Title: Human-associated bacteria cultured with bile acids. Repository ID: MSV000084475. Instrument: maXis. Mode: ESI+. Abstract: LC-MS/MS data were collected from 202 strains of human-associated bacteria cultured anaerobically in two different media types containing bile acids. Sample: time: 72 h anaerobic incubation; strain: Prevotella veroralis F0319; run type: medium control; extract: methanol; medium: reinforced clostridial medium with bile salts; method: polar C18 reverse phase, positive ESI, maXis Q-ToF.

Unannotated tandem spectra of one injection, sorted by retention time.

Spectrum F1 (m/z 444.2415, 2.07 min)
86.0769 (140)
130.0336 (123)
147.0607 (449)
173.1145 (276)
213.0772 (91)
227.0919 (129)
230.1018 (604)
231.1049 (95)
244.1191 (999)
245.1195 (107)

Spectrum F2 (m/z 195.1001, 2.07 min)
83.0388 (75)
84.0606 (198)
98.0416 (999)
107.0320 (528)
118.9199 (88)
129.0263 (80)
135.0280 (517)
154.0550 (138)
174.9792 (75)
195.1021 (753)

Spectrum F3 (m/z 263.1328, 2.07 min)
84.0242 (147)
84.0614 (344)
86.0763 (999)
110.0544 (183)
120.0658 (190)
129.0867 (249)
147.0975 (76)
167.0663 (221)
195.0612 (155)
244.1555 (185)

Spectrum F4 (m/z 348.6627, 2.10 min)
84.0240 (217)
86.0756 (439)
110.0539 (573)
116.0535 (655)
136.0589 (499)
157.0824 (999)
188.0545 (223)
205.0863 (676)
244.1161 (259)
340.1228 (240)

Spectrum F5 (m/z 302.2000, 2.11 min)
84.0249 (111)
84.0606 (418)
86.0423 (194)
86.0762 (999)
120.0605 (125)
127.0715 (157)
129.0838 (136)
171.0617 (128)
183.0982 (120)
199.1719 (113)

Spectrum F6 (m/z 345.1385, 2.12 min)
84.0262 (197)
84.0612 (436)
86.0778 (403)
110.0524 (233)
129.0862 (243)
136.0598 (999)
155.0668 (215)
157.0855 (264)
205.0871 (221)
284.1336 (248)

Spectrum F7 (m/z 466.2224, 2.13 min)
129.0837 (244)
136.0606 (175)
143.0655 (273)
171.0621 (278)
172.0642 (180)
188.0628 (173)
242.1256 (178)
244.0832 (253)
421.1998 (312)
466.2239 (999)

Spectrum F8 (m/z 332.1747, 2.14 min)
84.0604 (411)
86.0782 (581)
102.0356 (999)
110.0552 (554)
116.0540 (261)
130.0706 (346)
159.0775 (310)
173.0779 (617)
187.0959 (281)
217.1114 (210)

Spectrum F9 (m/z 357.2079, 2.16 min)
84.0242 (233)
84.0602 (806)
86.0771 (999)
110.0525 (443)
115.0670 (183)
120.0643 (203)
127.0707 (844)
129.0875 (295)
155.0661 (681)
183.1376 (356)

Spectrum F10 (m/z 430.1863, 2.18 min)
84.0617 (251)
86.0386 (228)
86.0754 (294)
110.0550 (373)
114.0487 (999)
120.0639 (411)
129.0854 (314)
166.0738 (285)
188.0574 (387)
244.1193 (913)

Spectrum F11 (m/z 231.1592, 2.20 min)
84.0244 (432)
84.0602 (86)
85.0288 (72)
86.0764 (659)
87.0792 (69)
95.0420 (47)
110.0540 (69)
116.0531 (999)
117.0576 (49)
120.0648 (45)

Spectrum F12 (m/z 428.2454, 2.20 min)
84.0245 (152)
84.0607 (172)
86.0769 (137)
114.0481 (257)
129.0848 (122)
130.0332 (226)
147.0605 (512)
166.0710 (128)
227.0924 (133)
244.1194 (999)

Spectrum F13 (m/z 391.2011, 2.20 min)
86.0414 (194)
120.0623 (168)
189.0748 (284)
212.1150 (317)
216.1063 (163)
230.1275 (999)
242.0919 (163)
307.1557 (199)
309.1744 (625)
357.1972 (163)

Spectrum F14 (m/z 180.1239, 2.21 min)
84.0605 (999)
86.0780 (172)
97.9499 (123)
105.0119 (153)
124.0254 (127)
129.0819 (127)
141.9389 (137)
147.0806 (121)
149.9969 (125)
159.9553 (153)

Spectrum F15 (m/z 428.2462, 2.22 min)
84.0616 (121)
86.0761 (347)
129.0858 (134)
130.0342 (324)
147.0615 (554)
148.0635 (88)
157.1185 (153)
227.0911 (155)
244.1190 (999)
245.1216 (212)

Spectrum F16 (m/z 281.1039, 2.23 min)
84.0607 (93)
86.0764 (120)
103.0358 (119)
112.0697 (99)
114.0002 (97)
120.0635 (999)
121.0678 (88)
136.0643 (102)
158.0125 (173)
166.0716 (150)

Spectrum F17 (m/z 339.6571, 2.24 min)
110.0539 (999)
120.0651 (376)
147.0617 (391)
155.0773 (307)
177.0872 (266)
249.0876 (276)
266.1153 (779)
288.0994 (339)
305.1273 (353)
323.1406 (881)

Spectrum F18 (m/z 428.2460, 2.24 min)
84.0249 (50)
86.0758 (180)
114.0475 (42)
129.0871 (47)
130.0337 (187)
147.0608 (630)
157.1182 (200)
227.0906 (76)
244.1187 (999)
245.1214 (122)

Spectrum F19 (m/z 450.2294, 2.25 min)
84.0606 (369)
120.0642 (305)
129.0852 (987)
140.0572 (291)
155.0683 (279)
225.1150 (305)
322.1667 (999)
323.1826 (369)
405.2039 (625)
450.2270 (854)

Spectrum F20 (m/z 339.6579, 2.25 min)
110.0533 (999)
120.0636 (646)
147.0604 (252)
155.0780 (392)
244.1189 (283)
249.0882 (286)
266.1156 (663)
288.1013 (248)
305.1295 (344)
323.1378 (607)

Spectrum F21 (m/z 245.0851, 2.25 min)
84.0215 (70)
86.0773 (65)
114.0454 (64)
115.0369 (75)
120.0647 (201)
129.0835 (109)
141.0507 (261)
147.0974 (76)
169.0837 (115)
197.0786 (999)

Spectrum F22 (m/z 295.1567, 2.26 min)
84.0239 (309)
84.0603 (602)
86.0769 (999)
110.0531 (352)
120.0627 (732)
129.0855 (250)
130.0335 (90)
136.0574 (376)
156.0611 (89)
166.0436 (94)

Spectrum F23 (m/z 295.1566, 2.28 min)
84.0246 (186)
84.0616 (313)
86.0763 (999)
102.0349 (97)
110.0533 (366)
119.0304 (85)
120.0634 (266)
129.0860 (280)
136.0595 (137)
165.0410 (129)

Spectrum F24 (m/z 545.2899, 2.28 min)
110.0517 (189)
119.0635 (260)
127.0696 (213)
129.0857 (303)
155.0667 (193)
171.0623 (242)
171.0989 (189)
215.1274 (999)
230.1019 (541)
316.1786 (218)

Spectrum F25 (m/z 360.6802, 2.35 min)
84.0246 (156)
84.0609 (399)
86.0766 (389)
110.0530 (999)
116.0531 (743)
120.0638 (127)
129.0855 (896)
176.1046 (140)
226.1073 (171)
289.1492 (149)

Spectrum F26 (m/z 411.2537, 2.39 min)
84.0610 (85)
86.0761 (97)
110.0527 (59)
116.0530 (200)
120.0639 (57)
129.0851 (131)
143.1031 (59)
171.1348 (92)
213.1110 (999)
214.1135 (154)

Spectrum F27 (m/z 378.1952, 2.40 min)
84.0606 (91)
86.0761 (95)
110.0532 (119)
116.0535 (252)
120.0632 (83)
129.0854 (69)
136.0593 (999)
137.0623 (87)
221.0923 (65)
235.1321 (229)

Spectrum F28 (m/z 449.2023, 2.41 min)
86.0773 (425)
104.0345 (897)
110.0530 (380)
116.0535 (721)
129.0863 (438)
130.0695 (493)
141.0501 (343)
175.0938 (511)
185.0791 (999)
203.0914 (345)

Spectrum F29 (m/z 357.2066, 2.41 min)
84.0241 (438)
84.0604 (373)
86.0770 (755)
115.0692 (272)
129.0854 (912)
148.0458 (306)
187.0958 (350)
199.0946 (184)
226.1072 (999)
339.1964 (193)

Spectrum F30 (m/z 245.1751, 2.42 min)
84.0247 (30)
84.0603 (107)
85.0078 (25)
86.0769 (999)
87.0797 (39)
91.0350 (25)
120.0636 (106)
129.0532 (33)
129.0872 (30)
136.0577 (36)

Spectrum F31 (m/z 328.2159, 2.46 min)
84.0616 (104)
86.0770 (999)
116.0535 (639)
120.0639 (253)
129.0866 (49)
170.0476 (58)
183.1360 (52)
185.1518 (420)
186.1556 (58)
229.1451 (77)

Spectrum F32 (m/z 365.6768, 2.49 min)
84.0610 (602)
86.0764 (985)
110.0528 (426)
120.0636 (980)
129.0858 (960)
167.0699 (999)
221.1152 (544)
244.1536 (999)
245.1198 (406)
267.1248 (397)

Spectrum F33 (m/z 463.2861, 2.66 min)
84.0245 (191)
86.0769 (800)
102.0363 (187)
118.0701 (409)
129.0863 (375)
157.0816 (238)
205.0882 (209)
226.1074 (949)
229.1445 (999)
339.1974 (410)

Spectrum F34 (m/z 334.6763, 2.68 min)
86.0769 (553)
120.0631 (211)
143.1025 (411)
156.0873 (317)
167.0668 (246)
184.0932 (242)
195.0641 (197)
201.1110 (999)
212.0913 (550)
229.1436 (530)

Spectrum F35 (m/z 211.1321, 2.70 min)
86.0764 (519)
98.0416 (653)
114.0736 (309)
127.0710 (99)
138.1111 (666)
153.0506 (102)
154.0591 (999)
155.1403 (208)
183.1358 (367)
211.1311 (920)

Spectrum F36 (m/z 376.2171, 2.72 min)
86.0767 (247)
110.0524 (140)
120.0629 (512)
183.1358 (286)
188.0567 (128)
217.1210 (92)
223.1453 (83)
229.1435 (999)
230.1466 (74)
251.1408 (82)

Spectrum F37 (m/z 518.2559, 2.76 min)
86.0765 (195)
120.0640 (134)
129.0861 (79)
136.0601 (143)
226.1082 (67)
306.0989 (389)
373.1786 (236)
419.1844 (999)
420.1866 (188)
518.2549 (899)

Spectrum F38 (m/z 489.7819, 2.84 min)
86.0776 (237)
173.1148 (463)
226.1087 (527)
229.1444 (999)
230.1456 (161)
326.1994 (608)
327.2003 (202)
340.1545 (525)
425.2476 (183)
453.2456 (288)

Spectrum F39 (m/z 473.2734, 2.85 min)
86.0766 (83)
110.0523 (46)
120.0633 (183)
183.1362 (80)
211.1278 (38)
217.1221 (441)
218.1287 (83)
229.1446 (999)
230.1453 (124)
245.1192 (134)

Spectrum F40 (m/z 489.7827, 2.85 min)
86.0767 (258)
173.1153 (458)
226.1076 (291)
229.1444 (999)
326.2002 (600)
327.2040 (198)
340.1554 (463)
341.1578 (138)
425.2447 (239)
453.2445 (398)

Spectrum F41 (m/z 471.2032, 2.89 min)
84.0243 (193)
86.0764 (470)
120.0651 (460)
171.0634 (283)
183.1337 (169)
189.0730 (198)
217.0706 (292)
217.1211 (280)
229.1440 (999)
382.1230 (148)

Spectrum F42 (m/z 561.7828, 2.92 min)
120.0642 (107)
136.0598 (999)
217.1221 (589)
230.1035 (176)
235.1341 (853)
236.1390 (125)
245.1178 (249)
263.1294 (199)
430.7125 (314)
431.2128 (211)

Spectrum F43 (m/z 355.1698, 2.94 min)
120.0620 (268)
126.0401 (471)
171.1354 (734)
265.1113 (437)
297.1286 (401)
300.0869 (440)
320.1391 (646)
338.6595 (325)
346.6720 (999)
347.1636 (395)

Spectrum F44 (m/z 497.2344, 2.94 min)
86.0763 (231)
116.0531 (999)
120.0636 (175)
136.0596 (583)
230.0672 (196)
233.1187 (377)
247.0943 (252)
341.1042 (145)
358.1270 (327)
488.1769 (174)

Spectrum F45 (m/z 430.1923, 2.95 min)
86.0763 (386)
245.1761 (121)
310.1474 (450)
316.1393 (211)
330.1340 (200)
380.6557 (999)
381.1572 (705)
407.1926 (180)
423.1849 (135)
430.1913 (652)

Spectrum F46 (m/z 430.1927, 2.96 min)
116.0554 (109)
215.1240 (127)
310.1517 (491)
316.1334 (116)
330.1272 (115)
380.6567 (999)
381.1559 (432)
381.6668 (139)
423.1857 (155)
430.1923 (486)

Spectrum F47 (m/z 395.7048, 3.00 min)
120.0641 (380)
136.0595 (999)
155.0657 (479)
217.1216 (799)
229.1412 (779)
233.1137 (429)
234.1559 (274)
245.1169 (691)
261.1119 (500)
302.1481 (470)

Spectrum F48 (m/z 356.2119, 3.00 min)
84.0254 (167)
84.0628 (117)
86.0759 (999)
129.0498 (467)
132.0877 (156)
136.0660 (136)
197.1152 (607)
258.0714 (167)
268.0817 (119)
318.1048 (125)

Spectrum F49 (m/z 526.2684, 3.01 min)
120.0637 (175)
127.0702 (125)
155.0673 (296)
229.1435 (999)
230.1470 (148)
313.1446 (132)
341.1442 (148)
371.1504 (146)
383.2237 (190)
425.2043 (165)

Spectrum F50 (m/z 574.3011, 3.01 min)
86.0763 (619)
110.0564 (246)
116.0536 (830)
120.0638 (493)
136.0598 (336)
183.1336 (419)
187.0938 (999)
215.1285 (254)
229.1440 (277)
326.1960 (250)

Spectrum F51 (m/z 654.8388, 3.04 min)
86.0773 (616)
120.0626 (542)
216.1104 (717)
249.1520 (684)
277.1516 (401)
279.1584 (391)
297.1743 (551)
315.1833 (444)
474.7390 (999)
475.2414 (551)

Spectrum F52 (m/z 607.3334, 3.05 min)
136.0598 (173)
183.1380 (202)
213.0748 (167)
213.1480 (221)
217.1213 (136)
230.1025 (999)
231.1078 (148)
252.1253 (149)
337.2131 (232)
365.2122 (205)

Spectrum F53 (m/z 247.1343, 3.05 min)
85.0208 (70)
105.0496 (75)
113.0205 (179)
120.0642 (999)
121.0662 (75)
156.0736 (89)
174.1149 (496)
175.1156 (60)
197.1140 (49)
219.1453 (59)

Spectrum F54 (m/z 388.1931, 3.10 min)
171.1359 (999)
172.1385 (191)
297.1349 (263)
311.1440 (146)
346.6697 (173)
359.6556 (157)
360.6642 (158)
361.6563 (293)
368.6645 (290)
369.6692 (246)

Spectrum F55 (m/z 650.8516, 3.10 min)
201.1113 (308)
213.0759 (86)
230.1029 (999)
231.1059 (89)
244.1179 (93)
300.1837 (248)
337.2177 (141)
365.2111 (178)
594.3248 (153)
609.3378 (100)

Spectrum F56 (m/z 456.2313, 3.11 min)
120.0621 (67)
136.0601 (999)
137.0625 (67)
217.1234 (108)
229.1436 (125)
235.1334 (182)
292.1195 (118)
325.1595 (59)
405.2070 (86)
439.1934 (101)

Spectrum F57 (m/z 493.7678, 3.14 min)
86.0770 (334)
116.0539 (999)
120.0631 (246)
136.0594 (678)
183.1345 (327)
235.1338 (562)
245.1201 (548)
263.1331 (327)
337.2162 (595)
365.2104 (571)

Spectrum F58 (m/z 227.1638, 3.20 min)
83.0213 (106)
84.9390 (149)
86.0770 (999)
97.0443 (157)
98.0792 (286)
114.0739 (448)
154.1436 (551)
182.1374 (203)
183.1438 (130)
227.1665 (157)

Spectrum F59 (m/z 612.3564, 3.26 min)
129.0866 (373)
171.1339 (395)
199.1315 (751)
227.0978 (481)
229.1068 (373)
245.1019 (999)
342.1657 (436)
344.1774 (649)
455.2621 (471)
583.3217 (898)

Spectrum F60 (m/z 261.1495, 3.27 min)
86.0760 (47)
91.0356 (54)
105.0523 (120)
114.0761 (66)
120.0633 (999)
121.0699 (78)
132.0634 (67)
188.1303 (199)
216.1252 (56)
233.1588 (51)
